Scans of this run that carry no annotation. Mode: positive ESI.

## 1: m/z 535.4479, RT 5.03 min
(100.077,16); (117.103,4); (517.436,12); (518.457,4); (535.447,100)

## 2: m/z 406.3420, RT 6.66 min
(333.328,91); (334.332,14); (353.162,10); (360.341,46); (361.343,16); (362.355,22); (363.358,8); (406.343,100)

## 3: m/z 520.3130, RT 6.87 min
(135.115,6); (152.057,100); (153.061,9); (219.210,7); (237.222,23); (238.226,5); (305.248,7); (369.264,18); (370.268,6); (379.283,7)

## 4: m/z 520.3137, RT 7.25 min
(104.107,12); (152.056,100); (153.060,13); (184.074,67); (287.128,4); (305.145,7); (339.288,4); (504.343,4)

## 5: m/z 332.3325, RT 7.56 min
(91.056,35); (240.270,65); (241.272,14); (307.157,9); (332.330,100)

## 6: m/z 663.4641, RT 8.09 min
(247.205,1); (339.249,1); (351.247,1); (525.412,2); (622.029,7); (663.464,100)

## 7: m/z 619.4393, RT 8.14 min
(393.972,16); (413.976,10); (415.972,11); (455.988,16); (475.996,15); (477.990,37); (540.006,100); (541.011,9); (558.018,35); (619.436,13)

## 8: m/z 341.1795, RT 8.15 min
(97.970,3); (148.005,4); (183.033,6); (189.043,3); (193.053,3); (205.049,3); (223.063,3); (229.075,4); (241.073,6); (341.181,100)

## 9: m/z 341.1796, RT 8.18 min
(148.003,5); (163.025,4); (165.003,4); (183.030,6); (202.052,4); (211.064,5); (241.079,6); (251.091,4); (281.111,4); (341.179,100)

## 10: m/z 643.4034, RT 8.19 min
(264.268,6); (341.128,4); (341.179,100); (342.184,20); (343.188,3); (359.190,11); (360.187,3)

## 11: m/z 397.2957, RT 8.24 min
(139.113,6); (151.112,32); (285.174,8); (303.184,39); (304.186,6); (305.248,100); (306.251,24); (321.197,5); (323.264,9); (397.295,24)

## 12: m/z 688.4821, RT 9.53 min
(117.093,5); (184.075,100); (389.248,6); (447.298,10); (505.340,5); (549.485,7); (563.373,5); (621.420,6); (685.469,6); (686.454,11)

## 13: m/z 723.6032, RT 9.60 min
(121.103,1); (184.075,4); (203.181,1); (266.286,1); (279.268,1); (361.275,10); (362.280,2); (364.259,2); (583.507,1); (723.601,100)

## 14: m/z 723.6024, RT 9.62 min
(121.101,2); (184.072,8); (185.079,2); (266.289,2); (279.272,4); (361.276,24); (362.275,5); (364.263,3); (583.505,4); (723.600,100)

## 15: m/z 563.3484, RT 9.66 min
(121.029,16); (151.039,9); (167.033,14); (197.044,12); (214.073,9); (264.269,100); (265.275,21); (274.093,24); (282.281,20); (492.479,19)

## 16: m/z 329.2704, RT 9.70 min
(86.098,7); (125.000,17); (184.073,100); (185.079,5); (264.270,54); (265.270,11); (327.350,9)

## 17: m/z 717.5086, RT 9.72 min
(117.092,9); (175.133,6); (184.074,100); (185.078,5); (389.250,8); (447.293,7); (505.336,10); (575.507,31); (576.504,21); (679.461,5)

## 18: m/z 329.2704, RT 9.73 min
(86.098,6); (98.987,3); (125.000,25); (184.074,100); (185.080,5); (228.233,4); (264.269,80); (265.272,18)

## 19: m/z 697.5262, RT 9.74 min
(86.099,6); (146.983,19); (184.072,12); (514.459,100); (515.464,37); (516.465,6); (638.451,96); (639.454,43); (640.458,8); (697.524,50)

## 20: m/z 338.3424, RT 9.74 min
(86.098,7); (97.102,3); (100.076,3); (125.001,24); (135.118,5); (184.074,100); (185.076,6); (264.269,71); (265.272,13); (338.341,3)

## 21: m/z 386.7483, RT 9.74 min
(86.099,4); (124.999,10); (184.026,4); (184.074,100); (185.075,4); (258.000,5); (264.268,6); (270.015,5); (293.152,8); (384.328,10)

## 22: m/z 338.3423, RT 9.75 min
(86.097,6); (124.999,18); (135.118,3); (149.132,3); (184.073,100); (185.076,4); (228.232,3); (264.269,58); (265.273,14); (338.343,3)

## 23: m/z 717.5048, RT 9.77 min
(117.091,7); (157.126,4); (184.073,100); (185.078,8); (313.195,4); (389.253,6); (447.291,6); (563.374,6); (575.506,20); (576.503,15)

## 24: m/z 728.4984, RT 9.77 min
(184.074,100); (185.079,4); (337.107,8); (361.276,6); (362.279,6); (363.278,3); (725.453,6); (728.495,83)

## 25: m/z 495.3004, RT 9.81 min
(423.252,2); (495.300,100)

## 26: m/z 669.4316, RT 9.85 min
(124.999,4); (184.074,100); (283.265,3); (646.431,2); (646.928,2); (667.405,9); (669.428,18)

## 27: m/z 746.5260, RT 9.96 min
(184.074,100); (185.078,9); (359.259,14); (361.273,9); (387.288,7); (447.290,9); (602.522,11); (609.522,10); (709.380,46); (710.386,12)

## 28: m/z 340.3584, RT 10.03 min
(86.096,4); (88.077,9); (124.998,20); (184.074,68); (185.077,4); (264.269,52); (265.272,11); (338.341,13); (340.359,100)

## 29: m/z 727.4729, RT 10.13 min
(146.981,18); (184.074,72); (337.273,38); (339.291,37); (523.472,8); (545.455,9); (585.522,7); (589.519,11); (669.447,10); (727.471,100)

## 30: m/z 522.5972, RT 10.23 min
(184.073,3); (270.316,3); (522.599,100)

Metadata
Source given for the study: food metagenome
MS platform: maXis
Extract: ethanol-water
Method: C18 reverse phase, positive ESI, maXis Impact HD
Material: food
Dataset: GFOP - Food - Plate1-26;28
Tags: Food, Global FoodOmics, GFOP, Beverage
